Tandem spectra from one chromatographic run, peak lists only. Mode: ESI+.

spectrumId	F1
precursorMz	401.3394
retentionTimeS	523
ProductMz;I %
95.0870;8
175.1099;8
192.1137;8
197.0806;8
248.1682;8
341.3234;7
383.3312;13
399.2733;8
399.3132;8
401.3404;100

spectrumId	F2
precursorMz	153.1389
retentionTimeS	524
ProductMz;I %
126.9683;9
153.1388;100

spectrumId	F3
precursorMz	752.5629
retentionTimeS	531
ProductMz;I %
146.9809;31
184.0693;52
361.2695;100
362.2755;27
392.2986;76
570.5192;43
611.5379;26
694.5231;54
695.5196;57
752.5530;91

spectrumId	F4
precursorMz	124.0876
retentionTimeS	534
ProductMz;I %
82.0655;8
124.0858;100

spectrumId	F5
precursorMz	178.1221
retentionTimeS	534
ProductMz;I %
119.0496;36
135.9246;8
162.0691;9
171.9415;8
178.1256;100

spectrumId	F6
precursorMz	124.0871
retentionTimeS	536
ProductMz;I %
115.9648;7
124.0869;100

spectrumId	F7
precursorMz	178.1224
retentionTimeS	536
ProductMz;I %
173.9439;8
178.1203;100

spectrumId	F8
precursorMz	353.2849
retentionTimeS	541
ProductMz;I %
135.0849;9
145.1029;11
147.0829;7
149.0974;7
209.0822;7
276.2646;10
313.2975;7
331.3091;5
351.1306;19
353.2845;100

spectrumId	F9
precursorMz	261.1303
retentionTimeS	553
ProductMz;I %
103.0516;8
175.9165;9
184.8857;9
199.1443;15
203.9772;8
236.8990;11
245.1563;11
246.1549;9
259.1137;7
261.1303;100

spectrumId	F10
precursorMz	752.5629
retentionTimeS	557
ProductMz;I %
184.0744;90
361.2746;77
362.2731;22
392.3042;23
484.2787;17
570.5288;27
611.5376;24
694.5165;33
695.5243;17
752.5519;100

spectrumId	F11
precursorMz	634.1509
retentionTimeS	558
ProductMz;I %
98.8674;6
192.0268;7
295.3395;6
301.0492;6
302.0663;5
371.1056;6
372.1080;7
373.0713;6
375.1034;11
634.1537;100

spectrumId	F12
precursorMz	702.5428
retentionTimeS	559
ProductMz;I %
124.9985;15
184.0741;100
313.2711;39
339.2894;92
340.2969;14
364.2584;23
390.2758;18
561.5230;25
562.5281;15
702.5512;52

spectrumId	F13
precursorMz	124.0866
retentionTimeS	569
ProductMz;I %
115.9652;4
124.0871;100

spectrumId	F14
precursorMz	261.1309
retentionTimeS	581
ProductMz;I %
161.1153;11
215.0214;8
222.8728;13
254.9164;7
261.1307;100

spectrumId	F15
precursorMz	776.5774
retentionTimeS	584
ProductMz;I %
124.9988;5
184.0739;100
185.0751;6
204.0859;8
637.5519;5
731.4847;4
758.5663;5
773.6006;6
774.6024;18
776.5787;22

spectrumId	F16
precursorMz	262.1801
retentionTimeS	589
ProductMz;I %
193.1149;6
203.1139;10
221.8757;7
243.9033;9
244.9079;12
247.1838;6
255.9004;6
262.1830;100

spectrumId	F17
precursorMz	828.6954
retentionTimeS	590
ProductMz;I %
184.0732;100
252.2660;9
264.2693;32
265.2722;8
282.2778;8
618.6170;7
630.6158;11
648.6398;15
810.6827;31
811.6893;14

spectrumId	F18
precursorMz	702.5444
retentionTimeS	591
ProductMz;I %
266.2835;9
313.2726;24
339.2868;98
340.2961;27
364.2625;45
390.2757;10
462.2964;9
561.5262;36
562.5303;10
702.5468;100

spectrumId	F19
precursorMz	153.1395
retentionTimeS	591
ProductMz;I %
124.0894;11
125.1101;7
153.1377;100

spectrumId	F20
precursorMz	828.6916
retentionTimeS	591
ProductMz;I %
184.0732;100
252.2664;8
264.2681;37
282.2786;10
630.6175;20
631.6194;9
648.6227;15
649.6408;8
810.6845;37
811.6816;12

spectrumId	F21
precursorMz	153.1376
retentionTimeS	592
ProductMz;I %
126.9630;6
136.0587;10
153.1381;100

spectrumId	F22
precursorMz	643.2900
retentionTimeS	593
ProductMz;I %
141.0933;7
233.1739;6
285.7999;7
296.1424;7
357.1928;7
548.6456;8
640.4053;7
640.9081;23
641.4094;19
643.2926;100

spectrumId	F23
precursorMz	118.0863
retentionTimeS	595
ProductMz;I %
94.9435;10
118.0863;100

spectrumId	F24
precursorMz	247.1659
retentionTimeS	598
ProductMz;I %
107.9669;8
124.0885;100
137.0630;10
162.0179;7
176.0832;11
188.9901;5
206.1171;10
229.0756;15

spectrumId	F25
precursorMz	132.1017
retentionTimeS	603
ProductMz;I %
86.0976;100
88.0059;11
102.9129;16
116.9734;13
132.1056;62

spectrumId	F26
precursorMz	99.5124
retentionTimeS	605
ProductMz;I %
90.5083;97
97.0081;100

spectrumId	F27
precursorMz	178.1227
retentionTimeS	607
ProductMz;I %
119.0493;12
138.1071;6
158.9841;9
159.9624;8
171.9455;5
178.1249;100

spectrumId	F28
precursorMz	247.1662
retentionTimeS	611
ProductMz;I %
107.0713;11
124.0871;100
125.0923;19
165.1266;16
177.1353;7
190.9865;15
192.0799;9
247.1698;9

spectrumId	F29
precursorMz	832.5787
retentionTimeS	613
ProductMz;I %
146.9821;6
184.0733;96
264.2677;19
283.9995;7
649.5177;9
651.5321;100
652.5380;22
810.6851;8
811.6896;9
832.5807;28

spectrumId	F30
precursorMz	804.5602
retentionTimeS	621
ProductMz;I %
184.0728;100
185.0779;4
804.5493;18

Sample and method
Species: Mus musculus
Acquired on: Bruker impact HD (Q-TOF)
Study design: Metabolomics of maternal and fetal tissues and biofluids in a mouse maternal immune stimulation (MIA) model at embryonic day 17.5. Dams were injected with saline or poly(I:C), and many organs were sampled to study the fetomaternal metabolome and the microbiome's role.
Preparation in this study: Tissue and biofluid extracts analysed by LC-MS/MS on a Bruker impact HD Q-TOF.
Time: embryonic day 17.5
Project: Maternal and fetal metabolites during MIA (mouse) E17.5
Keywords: Microbiome, pregnancy, fetomaternal
